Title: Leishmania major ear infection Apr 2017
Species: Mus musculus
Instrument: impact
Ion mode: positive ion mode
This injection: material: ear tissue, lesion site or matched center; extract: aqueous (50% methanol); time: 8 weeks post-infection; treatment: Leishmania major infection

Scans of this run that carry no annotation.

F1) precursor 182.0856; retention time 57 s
#Mass  intensity
104.0012  100
142.9897  58
113.9699  48
133.9843  40
131.9808  37
123.0514  34
94.9994  31
91.0599  28
97.9762  26
152.9574  26

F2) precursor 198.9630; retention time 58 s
#Mass  intensity
174.9822  100
158.9730  30
84.9669  27
134.9492  26
170.9715  26
101.0232  24
79.0046  21
90.9539  20
156.9834  18
176.9846  18

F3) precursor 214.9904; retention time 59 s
#Mass  intensity
84.9661  100
177.0119  21
203.9394  21
100.9985  15
102.9754  15
143.9931  14
174.9946  14
85.9699  13
168.9868  13
204.9422  12

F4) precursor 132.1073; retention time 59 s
#Mass  intensity
86.1036  100
84.9676  52
103.0615  20
104.0029  17
90.0621  11
85.0355  10
95.0557  9
105.0503  6
110.0231  4
104.0645  4

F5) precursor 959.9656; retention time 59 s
#Mass  intensity
959.9570  100
922.0154  29
957.9890  17
210.9344  16
169.9972  14
539.3154  14
90.0170  12
399.7729  10
447.9209  10
636.9016  10

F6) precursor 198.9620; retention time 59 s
#Mass  intensity
174.9798  100
170.9696  40
158.9734  32
104.0037  24
176.9814  20
107.0248  15
156.9738  15
79.0597  13
134.9548  12
84.0528  11

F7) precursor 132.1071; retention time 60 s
#Mass  intensity
86.1036  100
84.9664  62
103.0611  8
105.0062  8
102.9764  7
104.0027  7
132.1072  6
94.9971  6
120.9856  4
88.0448  4

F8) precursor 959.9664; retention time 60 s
#Mass  intensity
959.9626  100
922.0060  29
247.9330  21
957.9750  17
659.8467  11
789.9912  11
569.7890  10
798.7125  10
236.9514  10
690.7291  10

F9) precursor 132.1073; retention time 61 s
#Mass  intensity
86.1035  100
84.9661  42
104.0025  18
102.9758  14
103.0589  13
85.0352  6
120.9882  6
95.0552  5
105.0463  4
90.0627  4

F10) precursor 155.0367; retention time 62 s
#Mass  intensity
142.9909  100
104.0029  53
152.9590  27
124.9376  16
147.0062  16
133.9878  15
131.0058  15
117.9428  14
102.9375  13
118.9273  13

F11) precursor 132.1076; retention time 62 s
#Mass  intensity
86.1036  100
84.9666  50
103.0598  20
102.9767  19
104.0026  13
94.9968  11
95.0594  6
85.0352  5
124.9770  5
85.9956  5

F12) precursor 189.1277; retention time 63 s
#Mass  intensity
84.9677  100
86.1041  56
132.1083  31
102.9795  30
189.1277  25
134.9505  19
170.0711  18
79.0340  16
170.9717  16
79.0083  15

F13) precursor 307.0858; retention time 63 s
#Mass  intensity
263.9069  100
84.0514  45
122.0770  21
281.9181  20
131.0490  17
265.9088  15
245.9008  14
76.0299  13
174.9873  13
188.9783  12

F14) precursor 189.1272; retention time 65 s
#Mass  intensity
84.9670  100
86.1031  93
113.9688  21
132.1049  15
144.0015  14
88.0313  13
174.9892  13
125.9982  13
172.9774  13
97.0371  12

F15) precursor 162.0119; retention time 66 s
#Mass  intensity
142.9892  100
131.0042  20
84.9652  17
85.0354  15
85.9935  14
94.9951  13
152.9607  12
81.0165  10
144.9871  10
102.0985  9

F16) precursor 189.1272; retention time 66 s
#Mass  intensity
84.9663  100
86.1039  71
132.1074  38
86.0116  18
104.0028  16
98.9805  14
100.9995  14
148.9897  14
121.9691  13
184.0825  13

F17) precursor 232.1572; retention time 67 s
#Mass  intensity
85.0355  100
216.9458  16
168.9863  15
174.9882  15
232.1542  14
213.9251  12
170.9367  12
136.9582  12
204.9536  11
84.0883  10

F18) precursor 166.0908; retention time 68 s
#Mass  intensity
120.0865  100
84.9665  49
103.0600  41
102.9762  8
121.0904  7
79.0619  5
120.9852  4
107.0548  4
105.0502  4
142.9916  4

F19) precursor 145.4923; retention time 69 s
#Mass  intensity
142.9903  100
133.9861  52
84.9680  22
104.0027  19
107.0230  12
134.0940  11
78.9911  10
133.9666  10
138.9953  9
134.9482  8

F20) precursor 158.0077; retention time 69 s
#Mass  intensity
142.9897  100
133.9861  26
79.0032  14
97.0117  10
124.9778  10
143.9869  10
104.0046  8
106.9984  8
113.0376  7
151.9916  6

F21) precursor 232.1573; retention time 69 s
#Mass  intensity
85.0354  100
110.0757  17
204.9522  16
90.9539  16
216.9401  13
134.9800  11
198.9385  11
201.9259  11
219.9395  10
188.9714  9

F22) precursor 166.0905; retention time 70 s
#Mass  intensity
120.0863  100
84.9669  55
103.0597  39
102.9774  10
121.0898  10
93.0767  7
79.0610  5
104.0650  5
91.0606  5
138.9959  3

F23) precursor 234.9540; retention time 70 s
#Mass  intensity
234.9548  100
179.0294  16
216.9434  16
174.9921  13
84.9649  11
84.0881  10
188.9314  9
85.0363  9
184.9747  8
204.9582  8

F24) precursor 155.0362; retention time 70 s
#Mass  intensity
142.9914  100
133.9842  43
104.0017  41
110.0818  12
124.9816  11
136.0151  10
103.0400  10
134.9460  10
140.0437  9
152.9515  9

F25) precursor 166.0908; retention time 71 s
#Mass  intensity
120.0863  100
84.9668  53
103.0607  43
102.9770  12
79.0619  10
121.0909  10
95.0560  6
93.0767  4
91.0612  4
134.9809  3

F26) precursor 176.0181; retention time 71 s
#Mass  intensity
84.9670  100
104.0024  38
130.0695  31
170.9711  31
156.9732  28
157.0844  22
152.9579  20
160.0779  20
100.9973  20
107.0002  20

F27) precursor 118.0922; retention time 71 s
#Mass  intensity
104.0016  100
118.0924  13
94.9960  12
103.0628  10
97.0046  9
105.0038  5
76.9854  5
78.9876  4
113.0029  3
80.9503  3

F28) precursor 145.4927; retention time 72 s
#Mass  intensity
142.9906  100
124.9807  29
133.9863  26
118.0706  12
84.0876  11
78.9932  8
79.9919  7
104.0007  7
128.0558  7
90.9545  7

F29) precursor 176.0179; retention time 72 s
#Mass  intensity
84.9674  100
142.9784  39
134.9487  38
130.0676  35
156.9692  34
140.9646  25
98.9818  25
138.9670  23
138.9999  21
120.0588  21

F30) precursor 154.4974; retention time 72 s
#Mass  intensity
142.9896  100
133.9867  54
104.0020  29
97.0009  14
106.9686  10
119.0237  9
134.0565  9
152.9182  9
152.9539  9
88.9967  7

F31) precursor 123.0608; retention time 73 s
#Mass  intensity
123.0622  100
80.0575  44
96.0516  29
78.0416  11
76.9880  8
85.9687  6
97.0056  6
98.9986  5
81.0614  5
105.0517  5

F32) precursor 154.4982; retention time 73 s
#Mass  intensity
142.9897  100
104.0026  39
106.9698  17
133.9852  14
118.9269  9
85.9928  8
90.9550  8
105.1022  8
116.9869  8
134.9529  8

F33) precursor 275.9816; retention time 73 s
#Mass  intensity
234.9559  100
252.9712  16
84.9668  16
216.9420  11
213.9269  11
236.9485  10
170.9660  9
264.9163  9
204.9469  8
266.9520  8

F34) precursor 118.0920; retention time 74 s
#Mass  intensity
104.0031  100
118.0924  44
78.9940  28
97.0029  28
94.9992  26
103.0616  22
115.0122  19
95.9880  11
105.0494  11
76.9862  10

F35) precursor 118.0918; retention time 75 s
#Mass  intensity
104.0017  100
118.0927  69
94.9966  36
97.0063  25
91.0629  23
78.9902  19
103.0604  13
96.9326  13
95.0458  12
75.0100  12

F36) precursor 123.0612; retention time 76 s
#Mass  intensity
123.0604  100
80.0569  39
96.0531  12
78.0423  8
104.0050  8
90.9544  6
79.0406  6
114.0048  6
84.9694  5
113.9680  5

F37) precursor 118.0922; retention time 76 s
#Mass  intensity
104.0026  100
94.9977  50
118.0934  45
103.0604  22
113.0058  19
76.9858  15
91.0601  14
98.8831  9
105.0491  8
97.0019  7

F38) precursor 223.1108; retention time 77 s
#Mass  intensity
120.0874  100
84.9662  55
152.9567  41
188.9799  32
174.9889  29
190.9653  26
121.0914  23
103.0571  17
172.9565  16
170.9687  15

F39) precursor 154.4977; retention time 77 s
#Mass  intensity
142.9895  100
133.9849  54
104.0022  54
94.9963  21
97.0133  13
84.0246  12
115.9790  11
134.9465  11
147.0005  11
92.0178  9

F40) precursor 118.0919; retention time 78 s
#Mass  intensity
104.0017  100
118.0927  22
94.9973  19
91.0596  17
76.9871  14
105.0511  12
97.0011  10
103.0609  9
106.0423  9
85.9858  7

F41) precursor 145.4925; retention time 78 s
#Mass  intensity
142.9897  100
133.9850  61
104.0024  26
84.9662  22
118.0713  19
91.0622  13
143.9884  9
115.0107  8
84.0887  8
94.9969  8

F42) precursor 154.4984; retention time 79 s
#Mass  intensity
142.9903  100
133.9849  60
104.0006  41
152.9579  18
124.9792  17
115.9740  12
94.9966  12
97.0062  10
117.9388  9
76.9872  8

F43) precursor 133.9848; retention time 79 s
#Mass  intensity
133.9849  100
104.0028  49
124.9823  46
79.0032  18
115.9736  14
86.9993  11
88.9625  11
113.0080  11
95.0011  10
116.9910  10

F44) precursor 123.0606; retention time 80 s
#Mass  intensity
123.0622  100
80.0562  81
78.0418  37
96.0522  31
115.9725  19
105.0536  11
107.9950  11
105.0800  10
104.0020  10
117.0080  10

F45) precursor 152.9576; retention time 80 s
#Mass  intensity
97.0138  100
152.9586  75
125.0045  65
84.0216  63
79.0046  53
88.9616  47
136.9369  47
88.9958  42
147.0074  40
85.9939  36

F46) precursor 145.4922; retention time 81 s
#Mass  intensity
142.9903  100
133.9843  72
84.9663  26
124.9798  13
84.0891  11
106.9707  11
118.0713  10
102.9750  10
125.9808  8
134.9757  8

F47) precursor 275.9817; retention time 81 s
#Mass  intensity
234.9540  100
252.9635  61
235.9559  14
134.9472  10
216.9438  9
168.9903  8
123.1026  8
236.9673  8
212.9200  7
169.9387  7

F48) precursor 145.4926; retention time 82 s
#Mass  intensity
142.9891  100
133.9851  31
104.0033  31
118.0707  31
91.0606  12
143.9892  11
112.1172  8
84.0867  8
135.9843  7
84.9569  6

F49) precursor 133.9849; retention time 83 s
#Mass  intensity
133.9854  100
104.0013  45
124.9819  44
116.9392  19
105.0034  19
97.0000  17
106.9696  13
113.0216  11
116.0690  11
95.0013  9

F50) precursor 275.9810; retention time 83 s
#Mass  intensity
234.9556  100
84.9676  18
252.9628  16
203.9425  14
198.9363  12
84.0875  8
152.9567  8
136.0763  7
222.9445  7
216.9416  7

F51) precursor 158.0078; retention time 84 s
#Mass  intensity
142.9884  100
133.9852  69
97.0145  21
104.0026  17
124.9817  10
143.9874  6
125.0075  6
134.9503  6
113.0062  6
79.0055  6

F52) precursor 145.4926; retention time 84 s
#Mass  intensity
142.9901  100
133.9853  54
84.9676  20
124.9771  18
104.0023  17
118.0717  15
84.0899  12
97.0029  8
91.0606  8
133.9409  8

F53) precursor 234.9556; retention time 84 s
#Mass  intensity
234.9533  100
201.9319  14
147.0029  9
98.0289  8
204.9457  8
118.0953  7
216.9571  7
144.9193  7
196.9325  7
132.9722  6

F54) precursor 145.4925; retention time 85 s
#Mass  intensity
142.9903  100
133.9845  52
124.9796  21
97.0068  11
84.9661  11
84.0896  10
91.0590  10
115.9755  10
143.9865  9
134.9453  9

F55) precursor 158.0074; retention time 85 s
#Mass  intensity
142.9900  100
133.9852  58
104.0025  12
143.9873  10
97.0116  9
115.9748  6
124.9785  5
134.9466  5
106.9990  5
125.0072  4

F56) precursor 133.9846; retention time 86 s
#Mass  intensity
133.9845  100
104.0018  21
124.9774  17
94.9968  14
97.0153  14
116.9371  9
104.9132  8
118.0165  6
115.9663  5
93.0295  5

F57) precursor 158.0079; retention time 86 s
#Mass  intensity
142.9890  100
133.9854  54
97.0147  30
124.9797  16
104.0012  15
143.9889  13
125.0050  10
115.9744  7
134.9471  6
151.9917  5

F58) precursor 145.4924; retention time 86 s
#Mass  intensity
142.9908  100
133.9845  50
124.9788  40
115.9749  24
104.0026  17
84.9672  11
102.9758  11
134.9480  11
118.0705  10
91.0581  9

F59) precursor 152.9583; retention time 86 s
#Mass  intensity
152.9571  100
134.9463  60
90.9528  20
79.0060  19
116.9391  17
101.0335  15
97.0138  15
113.0062  9
82.9733  8
96.0179  7

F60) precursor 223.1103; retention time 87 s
#Mass  intensity
120.0864  100
174.9919  60
84.9654  35
134.9480  32
206.9895  27
184.9735  26
121.0885  20
188.9776  19
176.9950  18
190.9656  17

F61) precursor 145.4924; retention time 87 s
#Mass  intensity
142.9896  100
133.9849  52
84.9667  16
91.0628  9
117.0646  8
124.9764  6
106.9719  6
84.0884  5
102.9766  4
118.0694  4

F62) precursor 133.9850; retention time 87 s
#Mass  intensity
133.9837  100
104.0024  37
116.9374  29
124.9783  28
94.9985  27
97.0128  27
106.9686  22
113.0079  20
108.0047  13
117.0153  13

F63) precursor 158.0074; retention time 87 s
#Mass  intensity
142.9907  100
133.9850  59
124.9815  18
104.0030  9
97.0128  9
97.0018  8
106.9993  8
130.0720  8
79.0054  8
125.0077  7

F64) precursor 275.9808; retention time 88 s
#Mass  intensity
234.9548  100
252.9632  19
84.9687  16
149.0270  11
248.9403  10
198.9393  10
170.9660  9
210.9291  8
136.9333  8
85.0385  8

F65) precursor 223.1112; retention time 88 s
#Mass  intensity
120.0864  100
84.9661  35
174.9895  34
190.9685  19
103.0603  19
113.9703  18
152.9588  18
134.9454  16
188.9730  15
121.0886  15

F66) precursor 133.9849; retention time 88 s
#Mass  intensity
133.9855  100
104.0029  25
116.9392  20
106.9705  16
84.0218  15
132.0137  15
124.9812  14
97.0139  14
93.0279  13
91.0630  11

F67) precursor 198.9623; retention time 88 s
#Mass  intensity
174.9789  100
84.9681  67
170.9682  46
192.9880  38
138.9558  26
156.9762  24
188.9774  24
176.9850  17
153.9601  16
125.9676  14

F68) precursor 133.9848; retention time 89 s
#Mass  intensity
133.9841  100
97.0151  54
124.9763  42
104.0031  34
106.9698  17
115.9743  16
113.0073  15
115.0166  15
86.9998  15
87.1056  13

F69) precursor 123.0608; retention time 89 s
#Mass  intensity
123.0608  100
80.0568  61
78.0447  27
96.0508  27
97.0052  20
104.0010  13
79.0027  9
76.1103  9
81.0591  8
84.0261  8

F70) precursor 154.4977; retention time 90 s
#Mass  intensity
142.9904  100
133.9840  47
104.0013  41
134.9496  24
124.9782  13
89.9455  11
146.0390  9
128.9898  9
97.0009  8
95.0035  8

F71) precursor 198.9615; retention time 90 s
#Mass  intensity
174.9800  100
176.9851  53
156.9765  41
84.9658  38
192.9960  33
194.9949  26
188.9809  23
170.9662  18
140.9663  14
152.9590  14

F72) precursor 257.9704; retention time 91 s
#Mass  intensity
234.9535  100
252.9556  61
84.9641  39
248.9498  39
216.9449  27
230.9335  23
198.9250  22
238.9461  19
209.9402  16
129.1053  15

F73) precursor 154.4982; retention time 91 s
#Mass  intensity
142.9889  100
133.9856  48
124.9808  23
134.9497  22
115.9734  19
79.0047  18
113.0065  15
118.9235  13
116.9385  9
135.0013  9

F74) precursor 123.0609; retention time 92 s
#Mass  intensity
123.0604  100
80.0569  54
104.0034  35
96.0515  15
97.9652  14
97.0057  13
79.0057  10
117.0084  10
103.9795  9
115.9779  9

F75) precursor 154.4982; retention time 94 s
#Mass  intensity
142.9884  100
133.9857  60
104.0035  39
134.9417  10
85.9934  9
127.0566  8
95.9958  8
104.9999  8
137.0322  8
94.9959  7

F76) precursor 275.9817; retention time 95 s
#Mass  intensity
234.9560  100
252.9667  31
216.9490  19
236.9552  13
198.9359  10
186.9429  9
213.9278  8
84.9680  8
235.9529  7
248.9467  5

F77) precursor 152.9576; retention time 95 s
#Mass  intensity
152.9597  100
134.9482  75
104.0034  53
79.0052  48
97.0152  43
142.9914  17
93.0400  15
94.9979  14
106.9991  12
108.9625  12

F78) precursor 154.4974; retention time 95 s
#Mass  intensity
142.9895  100
104.0025  50
133.9851  35
97.0103  21
90.9519  17
124.9781  13
134.9968  13
92.0640  13
136.9411  13
127.9762  12

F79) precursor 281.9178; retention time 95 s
#Mass  intensity
263.9091  100
281.9202  21
264.9056  17
203.9417  14
204.9561  13
143.0035  12
181.9659  11
227.8895  11
248.9160  11
150.9532  11

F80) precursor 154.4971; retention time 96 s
#Mass  intensity
142.9892  100
133.9853  86
104.0031  75
152.9578  27
94.9980  27
110.9827  26
97.0013  20
128.9960  20
146.9995  18
75.0174  15

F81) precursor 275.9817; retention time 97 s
#Mass  intensity
234.9560  100
252.9668  44
84.9670  44
266.9519  25
186.9382  19
235.9480  18
140.9892  16
230.9321  15
236.9564  14
136.9966  13

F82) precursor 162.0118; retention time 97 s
#Mass  intensity
142.9904  100
133.9864  34
84.9690  21
104.0049  17
132.9747  10
97.0015  9
117.9810  9
117.0699  9
134.9498  8
79.0052  8

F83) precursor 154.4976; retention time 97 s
#Mass  intensity
142.9908  100
133.9834  42
113.0072  25
97.0023  24
152.9574  24
104.0021  22
85.9928  22
136.9415  17
151.9946  12
129.0229  11

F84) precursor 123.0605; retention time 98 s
#Mass  intensity
123.0599  100
80.0572  76
96.0484  18
104.0028  14
78.0403  12
79.0026  10
97.0124  8
120.9850  7
94.9970  6
105.0457  5

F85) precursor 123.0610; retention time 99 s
#Mass  intensity
80.0568  100
123.0594  41
96.0490  25
78.0417  11
106.0365  11
104.0022  8
117.0093  7
79.0635  7
100.0233  6
106.9632  5

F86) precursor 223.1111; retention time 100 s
#Mass  intensity
120.0865  100
170.9687  38
84.9671  30
121.0903  22
152.9570  14
108.0723  14
190.9655  13
166.0916  13
93.0774  12
113.9690  11

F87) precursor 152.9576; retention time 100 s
#Mass  intensity
134.9497  100
152.9585  61
97.0125  36
116.9357  28
79.0031  24
128.9932  14
108.0874  14
117.9376  14
130.0214  13
104.0013  12

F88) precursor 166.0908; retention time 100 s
#Mass  intensity
120.0860  100
84.9665  95
103.0614  47
102.9755  16
143.9881  14
91.0636  8
79.0634  8
142.9881  8
121.0878  6
104.0643  6

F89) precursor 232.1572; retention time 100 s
#Mass  intensity
85.0349  100
186.9427  17
216.9418  17
84.9666  12
204.9476  11
185.9326  9
232.1591  9
171.9695  8
134.9489  8
149.0030  7

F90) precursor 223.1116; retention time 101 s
#Mass  intensity
120.0872  100
84.9667  71
170.9657  42
108.0737  42
174.9891  35
188.9761  28
134.9481  19
131.0082  15
167.0316  15
118.9289  14

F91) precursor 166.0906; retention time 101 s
#Mass  intensity
120.0864  100
84.9669  78
103.0599  28
102.9770  25
121.0911  10
97.0056  7
93.0765  7
120.9846  6
157.0034  6
139.0008  5

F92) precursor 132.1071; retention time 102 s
#Mass  intensity
84.9665  100
86.1038  18
104.0021  15
117.0617  15
94.9978  11
102.9786  9
115.0578  7
94.9791  6
85.9912  6
106.0087  5

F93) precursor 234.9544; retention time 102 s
#Mass  intensity
234.9543  100
156.9813  15
216.9451  12
198.9364  11
84.9672  11
170.9680  10
134.9319  8
181.9235  8
169.9312  7
186.9409  7

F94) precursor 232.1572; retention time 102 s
#Mass  intensity
85.0351  100
204.9486  60
213.9260  21
203.9436  18
216.9486  18
91.0623  17
179.9378  15
124.9993  13
143.0016  13
202.1854  13

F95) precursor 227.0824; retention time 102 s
#Mass  intensity
174.9867  100
166.9636  35
184.9727  34
156.9813  30
104.0024  29
102.9757  23
191.9429  22
184.9333  19
107.9566  18
201.9523  18

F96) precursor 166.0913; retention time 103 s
#Mass  intensity
84.9667  100
120.0867  80
103.0596  36
102.9775  20
142.9897  9
143.9901  8
133.9866  7
107.0544  7
121.0874  6
157.0043  5

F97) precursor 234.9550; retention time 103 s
#Mass  intensity
234.9535  100
203.9392  23
216.9405  23
169.9351  21
198.9198  15
174.9847  14
186.9386  14
85.0355  12
210.9532  10
84.9671  10

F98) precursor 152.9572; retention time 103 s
#Mass  intensity
134.9488  100
97.0146  82
152.9549  60
107.0586  46
104.0043  44
125.0076  33
107.0067  21
99.0132  14
116.9826  13
96.9985  12

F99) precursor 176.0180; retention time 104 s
#Mass  intensity
84.9673  100
156.9661  84
138.9584  44
79.0044  28
97.0031  26
168.9670  26
154.9496  23
131.0058  20
158.9744  18
153.9563  18

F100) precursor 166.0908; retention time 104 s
#Mass  intensity
120.0863  100
84.9668  94
103.0601  33
102.9761  31
142.9897  10
121.0894  7
95.0563  6
118.0703  6
134.1701  4
133.9785  4
